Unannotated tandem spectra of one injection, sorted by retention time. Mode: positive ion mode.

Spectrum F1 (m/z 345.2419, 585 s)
345.2423(100)
343.3687(8)
343.2872(3)
343.1966(22)
343.1154(4)
337.2037(3)
332.8702(3)
294.2128(5)
255.0726(4)
244.2222(4)
239.9931(3)
239.2414(4)
235.1736(4)
233.1597(5)
215.9948(3)
212.0466(3)
207.1379(3)
198.0681(4)
129.1286(3)
109.1025(3)
93.0557(6)
84.0798(4)

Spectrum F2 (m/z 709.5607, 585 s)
555.4382(2)
381.2860(3)
380.2872(27)
379.2838(99)
363.2694(3)
354.2706(23)
353.2678(100)

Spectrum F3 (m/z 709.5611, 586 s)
381.2886(2)
380.2863(18)
379.2834(80)
355.2726(2)
354.2712(22)
353.2681(100)

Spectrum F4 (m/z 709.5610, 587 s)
706.5740(2)
381.2889(4)
380.2887(25)
379.2847(93)
377.3393(2)
377.2651(4)
355.2763(4)
354.2733(28)
353.2698(100)
340.3250(2)

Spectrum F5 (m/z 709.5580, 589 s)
707.5570(2)
707.5035(3)
707.3725(2)
706.5834(3)
706.5295(2)
684.1721(2)
382.1937(2)
380.2862(25)
379.2839(100)
377.2623(3)
355.2712(2)
354.2710(12)
353.2683(97)
351.2486(3)
343.1949(2)
317.2200(3)
180.1187(3)
140.0672(2)

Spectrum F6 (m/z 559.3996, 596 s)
559.3962(100)
557.3818(77)
556.4470(6)
556.3679(5)
556.2855(5)
543.4014(5)
541.3918(7)
501.3377(15)
430.2908(4)
379.2820(5)
313.2240(4)
308.1990(5)
267.2021(4)
225.1456(5)
207.0601(4)
184.0743(7)
183.0657(4)
152.0865(4)
134.9950(4)
123.0420(4)
116.8795(4)
104.1075(14)

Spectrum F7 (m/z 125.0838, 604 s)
125.0843(100)
100.0219(13)
83.0594(13)
78.0318(14)

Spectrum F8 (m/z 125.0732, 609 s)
117.9566(83)
116.9679(38)
115.9617(93)
106.0238(67)
84.9586(100)

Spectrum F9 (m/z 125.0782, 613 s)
116.9754(32)
115.9594(40)
113.0048(68)
110.9971(100)
102.9729(32)
84.9605(42)
83.0460(38)
80.0495(42)

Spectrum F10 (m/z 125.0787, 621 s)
116.9710(72)
115.9611(75)
111.0345(100)
84.9600(78)
84.0455(87)
83.0590(94)

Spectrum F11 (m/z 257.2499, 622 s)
257.2522(100)
226.8078(14)
201.1855(9)
191.1660(8)
174.1024(9)
173.1594(11)
163.1483(9)
160.1261(12)
153.1289(11)
149.1353(9)
131.1038(10)
115.0529(5)
103.0808(17)
99.1157(13)
94.0717(9)
85.1003(15)

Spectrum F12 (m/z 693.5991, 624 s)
691.5088(3)
691.4550(4)
690.5098(3)
659.3264(2)
637.3083(3)
366.3073(13)
365.3042(75)
353.2968(4)
352.2938(26)
351.2894(100)
351.2365(5)
184.0739(5)
150.1109(2)

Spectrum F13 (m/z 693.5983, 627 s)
691.5164(6)
691.4689(6)
366.3055(9)
365.3041(66)
364.2965(5)
363.2857(9)
353.2909(3)
352.2928(16)
351.2890(100)

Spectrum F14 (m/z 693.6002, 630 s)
691.5140(5)
691.4634(5)
691.4081(3)
690.5115(3)
690.4739(3)
366.3079(11)
365.3038(54)
364.2912(2)
363.2880(9)
353.2924(2)
353.2672(2)
352.2934(21)
351.2895(100)
351.1924(2)

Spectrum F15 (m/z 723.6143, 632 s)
721.5038(8)
721.4309(4)
720.5043(3)
686.4540(3)
685.4401(6)
685.3892(3)
666.4734(5)
663.4453(5)
397.3561(3)
396.3499(7)
382.3081(4)
381.2971(8)
380.2827(4)
379.2786(6)
366.3099(32)
365.3028(100)
365.1783(2)
364.2955(21)
363.2898(75)
284.1580(7)
184.0728(3)
132.1035(5)

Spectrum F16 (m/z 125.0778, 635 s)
116.9736(100)
115.9634(51)
83.0336(55)
78.0330(55)

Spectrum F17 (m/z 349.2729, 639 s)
349.2715(100)
347.2517(1)
347.1902(1)
347.1435(1)
334.2724(1)
331.3181(1)
306.2743(1)
297.1894(1)
246.0711(2)
238.1947(1)
232.0883(1)
218.1008(1)
205.1978(1)
184.1443(1)
135.9654(1)
123.0832(1)
111.0424(1)
98.0559(1)

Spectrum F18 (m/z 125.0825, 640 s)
102.9746(100)

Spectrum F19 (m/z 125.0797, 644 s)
118.9660(53)
116.9720(86)
85.9344(57)
84.9556(59)
84.0494(100)
83.0587(55)
78.0314(45)

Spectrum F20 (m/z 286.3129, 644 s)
286.3150(100)
284.2938(7)
269.1404(5)
165.1110(7)
111.1173(7)
82.0690(9)

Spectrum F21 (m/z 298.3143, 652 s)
298.3122(15)
282.2913(2)
257.2675(12)
256.2650(100)
256.2018(2)
201.0556(3)
166.1834(3)
88.0781(2)

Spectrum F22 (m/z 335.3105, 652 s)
335.3104(100)
333.3373(7)
325.1415(6)
320.2675(6)
319.2841(11)
318.2972(6)
318.1509(9)
317.2925(12)
312.6713(12)
296.3334(7)
296.3009(8)
271.1766(9)
218.9169(12)
198.0824(14)
196.9733(7)
191.0065(8)
182.1617(7)
145.1029(7)
139.0889(15)
128.9521(8)
110.1091(9)
99.0456(7)

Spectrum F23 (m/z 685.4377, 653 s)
685.4357(100)
683.5562(12)
683.4756(5)
682.7197(6)
682.5176(8)
682.4863(8)
682.4465(7)
682.3461(6)
681.4970(7)
665.4576(5)
619.4530(6)
618.3528(5)
609.4121(5)
549.1714(5)
472.2970(5)
349.2606(5)
341.1746(6)
275.2019(5)
270.1340(5)
201.1215(6)
156.0714(6)
133.0864(5)

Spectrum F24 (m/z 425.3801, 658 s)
425.3791(100)
408.3753(11)
407.3726(18)
364.2327(8)
288.1662(8)
257.2276(18)
231.2139(8)
229.1847(7)
215.1749(7)
205.1994(8)
193.1989(9)
184.1391(8)
179.1858(7)
164.1537(9)
163.1512(8)
150.1365(7)
149.1342(15)
147.1204(11)
135.1189(15)
105.0721(8)
95.0886(16)
81.0691(17)

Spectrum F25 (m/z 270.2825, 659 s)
270.2811(100)
254.1452(3)
249.2506(4)
238.0997(7)
230.1432(4)
230.1007(4)
160.0636(4)
152.1211(6)
134.9974(7)
104.0698(7)

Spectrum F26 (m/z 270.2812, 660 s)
252.1234(58)
228.1404(67)
227.0577(64)
169.8745(58)
149.0739(76)
84.0929(100)

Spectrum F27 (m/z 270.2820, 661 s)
270.2832(100)
256.1591(3)
252.2699(4)
251.0391(4)
243.9028(3)
241.1156(4)
235.1329(6)
226.1330(7)
222.8796(5)
190.0078(5)
167.0387(4)
123.1151(5)
83.0840(4)

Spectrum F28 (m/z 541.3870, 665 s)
541.3869(100)
539.3851(22)
539.3401(19)
538.3539(6)
527.4242(6)
523.3846(6)
442.3317(5)
362.3621(5)
331.2508(5)
300.2891(10)
290.1890(12)
262.1600(6)
248.8010(5)
245.1661(6)
234.1317(7)
230.1547(5)
189.1263(5)
184.0742(6)
167.0670(5)
162.0495(5)
147.9978(5)
119.0899(8)

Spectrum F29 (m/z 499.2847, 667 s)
499.2879(100)
497.3543(9)
497.3149(4)
479.3870(4)
479.0886(4)
468.8872(5)
460.3526(3)
443.2243(9)
441.8112(4)
387.7528(4)
387.3000(5)
387.2013(3)
381.3487(3)
294.2552(4)
261.2263(3)
252.2078(4)
219.1805(3)
202.1019(7)
187.9481(4)
175.0783(4)
157.1066(4)
149.1302(4)

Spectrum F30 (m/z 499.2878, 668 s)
499.2861(100)
497.3626(5)
497.3052(4)
483.3423(2)
448.7212(3)
443.2263(10)
409.4371(2)
387.3189(2)
381.2864(2)
380.3477(2)
343.1042(2)
309.2726(2)
305.2864(2)
268.9415(3)
247.2026(2)
236.0984(3)
228.2038(2)
219.1747(3)
203.1084(2)
191.1805(2)
131.0691(2)
113.0557(4)

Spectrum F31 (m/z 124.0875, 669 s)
124.0880(100)
124.0404(76)
124.0130(3)
123.0946(5)
123.0546(5)

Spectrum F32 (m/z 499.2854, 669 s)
499.2847(100)
497.3675(7)
497.3271(4)
497.3027(4)
496.3354(4)
484.3324(3)
444.2191(3)
443.2506(5)
443.2108(2)
327.2166(2)
315.2564(2)
303.2336(3)
281.1906(2)
254.2863(2)
232.1781(2)
219.1745(5)
203.1078(2)
202.0981(4)
162.0653(2)
139.0513(2)
90.9750(3)
83.0857(3)

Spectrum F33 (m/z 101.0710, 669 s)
101.0710(100)
98.0080(31)

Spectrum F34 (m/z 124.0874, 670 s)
124.0883(100)
115.9658(4)

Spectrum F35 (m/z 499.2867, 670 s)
499.2844(100)
497.3571(20)
497.3161(5)
497.2702(4)
496.3462(11)
483.8284(4)
483.3978(6)
443.2183(4)
433.3728(6)
362.8621(4)
326.2401(9)
303.2306(6)
301.9829(5)
283.2869(4)
235.1785(6)
219.1774(13)
206.8926(4)
203.1374(11)
184.0724(11)
162.0484(5)
159.0928(5)
139.0535(5)

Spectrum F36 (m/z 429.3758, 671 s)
427.3069(8)
417.7946(6)
410.3887(5)
360.1760(5)
359.1895(5)
355.1843(6)
351.1774(5)
244.2133(4)
192.0939(4)
180.1125(4)
179.0059(5)
173.1049(6)
167.0919(4)
166.0918(15)
165.0931(100)
161.0687(4)
138.1050(5)
137.0962(13)
128.9808(5)
121.0672(4)
120.0813(12)
83.0865(4)

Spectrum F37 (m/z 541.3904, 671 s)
541.3860(100)
539.3688(24)
538.4275(6)
529.0259(4)
523.3843(7)
488.9157(4)
409.3180(5)
373.2997(10)
342.1671(5)
306.9503(4)
300.2988(5)
293.2630(5)
290.1869(6)
285.1977(4)
282.2852(5)
275.1757(4)
270.2815(4)
266.0740(4)
190.1279(4)
135.0901(4)
131.0881(4)
97.1018(6)

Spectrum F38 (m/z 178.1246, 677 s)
178.1261(100)
160.0873(7)
138.0674(10)
125.1101(11)
121.0648(14)
119.0487(24)
118.9662(9)

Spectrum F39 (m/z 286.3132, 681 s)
286.3155(100)
284.2940(18)
268.2985(8)
262.9742(10)
261.9500(4)
259.9161(8)
240.8725(8)
230.8896(13)
204.8872(7)
127.1498(7)
90.9710(13)
85.1002(14)

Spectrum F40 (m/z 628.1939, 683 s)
626.4456(8)
447.1206(7)
446.1175(12)
445.1219(35)
429.0907(8)
373.1011(23)
372.1032(29)
371.1011(100)
359.0326(15)
357.0730(11)
356.0732(14)
355.0731(44)
300.0700(9)
299.0650(18)
298.0853(9)
297.0848(21)
285.0120(10)
281.0549(11)
225.0444(27)
224.0668(9)
223.0649(50)
207.0328(7)

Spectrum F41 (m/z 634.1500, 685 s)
634.1540(100)
632.5176(10)
632.4534(12)
632.4093(19)
631.4594(38)
631.3984(13)
452.3615(10)
358.0706(10)
344.2458(11)
337.1559(11)
301.0664(11)
300.0705(16)
287.0163(10)
286.0158(11)
267.0649(10)
227.0498(11)
225.0614(11)
224.0669(12)
223.0638(10)
173.1327(11)
135.1167(10)
106.0657(12)

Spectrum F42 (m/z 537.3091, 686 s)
537.3108(100)
535.3929(9)
534.4590(5)
534.3787(4)
521.4711(4)
519.3739(4)
510.3864(5)
501.3869(5)
455.0592(5)
405.2388(4)
385.2329(5)
309.2879(4)
301.2087(4)
300.2944(5)
282.2868(6)
280.0000(4)
264.2689(4)
251.0862(4)
234.1217(4)
217.0805(4)
133.0841(4)
109.0987(5)

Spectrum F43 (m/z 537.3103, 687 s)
537.3090(100)
535.3751(14)
534.4540(6)
519.3839(8)
518.4664(6)
504.0172(6)
502.4175(6)
499.4501(6)
458.8081(7)
402.3527(6)
393.3110(7)
343.3091(6)
332.7363(6)
330.2552(6)
301.3055(6)
282.2821(16)
233.1196(7)
227.1978(8)
213.1396(7)
204.0902(6)
189.1277(8)
173.0906(9)

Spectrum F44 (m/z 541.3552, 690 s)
541.3533(100)
539.4571(5)
539.3796(12)
539.3326(4)
539.2860(4)
538.3058(7)
523.4625(8)
441.2641(4)
402.2811(4)
395.2862(4)
346.2472(4)
330.2523(5)
287.1622(4)
283.2814(5)
254.2974(3)
239.2332(3)
236.1073(3)
234.0905(16)
141.1241(4)
139.1115(4)
115.0506(3)
95.0848(6)

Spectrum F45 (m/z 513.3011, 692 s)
513.2982(100)
511.3560(5)
510.8498(3)
510.5915(4)
510.5588(6)
510.4096(5)
510.3661(5)
488.7111(3)
459.2675(5)
457.2367(5)
456.7644(3)
454.4274(3)
413.2788(3)
375.2016(3)
340.2908(4)
316.7051(3)
242.1525(5)
223.1325(3)
187.0304(3)
186.1264(4)
146.0525(3)
104.1054(4)

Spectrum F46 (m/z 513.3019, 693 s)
513.3002(100)
511.3859(21)
511.3394(8)
510.6005(5)
510.3941(5)
510.3480(5)
499.4536(4)
471.2797(4)
458.2448(5)
433.4064(4)
414.2735(4)
400.1945(4)
383.0567(6)
335.2289(4)
327.2720(4)
293.2109(6)
247.1433(5)
236.1687(4)
207.1771(4)
177.1839(6)
177.0502(4)
170.9169(5)

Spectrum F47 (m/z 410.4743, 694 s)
410.4708(100)
408.3557(4)
408.2121(5)
392.3611(4)
389.2470(4)
368.2100(4)
351.1805(5)
332.9941(3)
324.3013(4)
273.2323(3)
271.3067(5)
215.1777(4)
215.0285(5)
209.0885(3)
184.8853(3)
184.0673(4)
181.1229(4)
177.1297(5)
170.9955(5)
147.0028(4)
107.0871(3)
100.0746(3)

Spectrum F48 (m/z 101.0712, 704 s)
101.0694(100)
98.0058(13)
97.0102(9)
83.0690(10)

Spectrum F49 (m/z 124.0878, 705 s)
124.0876(100)
102.9551(2)

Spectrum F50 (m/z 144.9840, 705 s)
144.9854(51)
135.9877(5)
133.9556(11)
131.9659(34)
123.9641(11)
121.9652(100)
100.1086(11)
85.0406(9)

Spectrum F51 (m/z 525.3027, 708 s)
525.3032(100)
523.5959(2)
523.5556(2)
523.3770(3)
522.5990(5)
522.4143(2)
522.3519(1)
505.4266(3)
470.2347(1)
469.2414(6)
468.2336(2)
411.1601(3)
408.0056(1)
348.3538(1)
269.8185(1)
233.0629(4)
218.1349(2)
216.0245(6)
202.0992(4)
201.0910(2)
109.0989(1)
104.1040(2)

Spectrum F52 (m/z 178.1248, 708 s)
178.1233(100)
171.9465(5)
155.9300(4)
151.0764(10)
138.1036(8)
120.0549(5)
119.0502(19)

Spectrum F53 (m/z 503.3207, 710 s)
501.4342(26)
501.3903(27)
501.3402(69)
500.3927(21)
447.2608(100)
389.3252(17)
375.2269(21)
373.1845(18)
332.8525(18)
317.1210(16)
307.1722(50)
243.2171(15)
239.1130(31)
235.1758(21)
220.1797(17)
219.1734(17)
211.0800(28)
183.0832(22)
179.1059(24)
165.0390(25)
132.9844(17)
111.0290(34)

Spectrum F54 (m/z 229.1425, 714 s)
229.1426(100)
204.9946(7)
187.1079(7)
184.1001(8)
166.9807(8)
141.9852(11)
128.9691(14)

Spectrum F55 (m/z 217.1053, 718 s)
217.1055(100)
190.1217(7)
161.1013(14)
149.0006(5)
90.9749(7)
80.9449(5)

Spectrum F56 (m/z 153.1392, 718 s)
153.1410(100)
126.0672(7)
111.0576(6)
108.0793(8)

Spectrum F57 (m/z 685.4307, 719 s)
685.4326(100)
683.5375(41)
683.4911(20)
682.5572(5)
682.4703(12)
682.4164(5)
667.4951(6)
665.4470(6)
651.4393(6)
647.4488(5)
587.5035(8)
537.2605(6)
378.2426(6)
375.3589(8)
373.2207(6)
335.1574(6)
308.1284(5)
303.2411(8)
198.1600(5)
184.0741(31)
183.1176(6)
178.1184(7)

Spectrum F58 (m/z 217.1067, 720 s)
217.1050(100)
192.9644(9)
187.0964(4)
176.0697(5)
175.1232(7)
174.1119(12)
135.0928(9)
133.9329(7)

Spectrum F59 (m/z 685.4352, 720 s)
685.4334(100)
683.5151(35)
683.3622(4)
682.5101(8)
682.4434(9)
645.4346(4)
600.3041(5)
593.3396(4)
576.3168(4)
557.4564(6)
434.3847(5)
433.3669(4)
406.2978(5)
359.2983(4)
342.2105(4)
339.2978(5)
331.2617(4)
260.1714(4)
258.1743(6)
208.0301(5)
184.0747(40)
87.0444(6)

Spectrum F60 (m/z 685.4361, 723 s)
685.4358(100)
683.5207(22)
683.4080(4)
682.4835(5)
682.4493(6)
653.0877(4)
647.4550(13)
545.3956(4)
453.3024(4)
393.0238(4)
392.1765(6)
388.0132(4)
374.1454(4)
332.2430(4)
235.1362(4)
184.0752(51)
175.1348(5)
157.1212(4)
133.0818(4)
121.1036(6)
98.0319(4)
86.0853(4)

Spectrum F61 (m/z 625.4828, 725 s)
625.4805(100)
623.4622(23)
623.4061(5)
622.5545(5)
622.4435(14)
609.4821(4)
608.4775(6)
607.4662(6)
605.4398(4)
416.3380(4)
385.2592(5)
371.1118(4)
330.2528(5)
321.2383(4)
299.0598(4)
231.1436(4)
223.0659(4)
187.1353(4)
177.1305(4)
147.1189(5)
135.1227(8)
81.0692(4)

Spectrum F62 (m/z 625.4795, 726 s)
625.4765(100)
623.4642(45)
623.4011(14)
622.4529(17)
607.4548(7)
558.5702(5)
447.3086(4)
387.3656(5)
353.2416(4)
347.2601(7)
345.2508(5)
341.2571(5)
319.2238(4)
316.2063(5)
309.0856(4)
283.0421(4)
235.2419(4)
227.9607(4)
197.1382(4)
189.1288(4)
165.1280(4)
155.1891(6)

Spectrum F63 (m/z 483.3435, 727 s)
483.3443(100)
481.3739(4)
481.3282(5)
481.2539(4)
480.7459(3)
480.5530(3)
469.3137(4)
468.3260(8)
463.2699(4)
428.3729(4)
411.1749(3)
409.3853(3)
359.1877(3)
352.9908(3)
344.3232(5)
326.2838(5)
243.0571(4)
239.0934(3)
217.0514(6)
202.0869(4)
181.0339(3)
128.9549(3)

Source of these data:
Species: Mus musculus
Acquired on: maXis
Material: feces
Genotype: Rag1 knockout
Antibiotics: none
Time: 11 months
Treatment: high-fat diet
Method: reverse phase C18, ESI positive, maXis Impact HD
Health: NASH, obese, no b or t cells
Strain: C57Bl/6
Extract: ethanol-water (9:1)
Data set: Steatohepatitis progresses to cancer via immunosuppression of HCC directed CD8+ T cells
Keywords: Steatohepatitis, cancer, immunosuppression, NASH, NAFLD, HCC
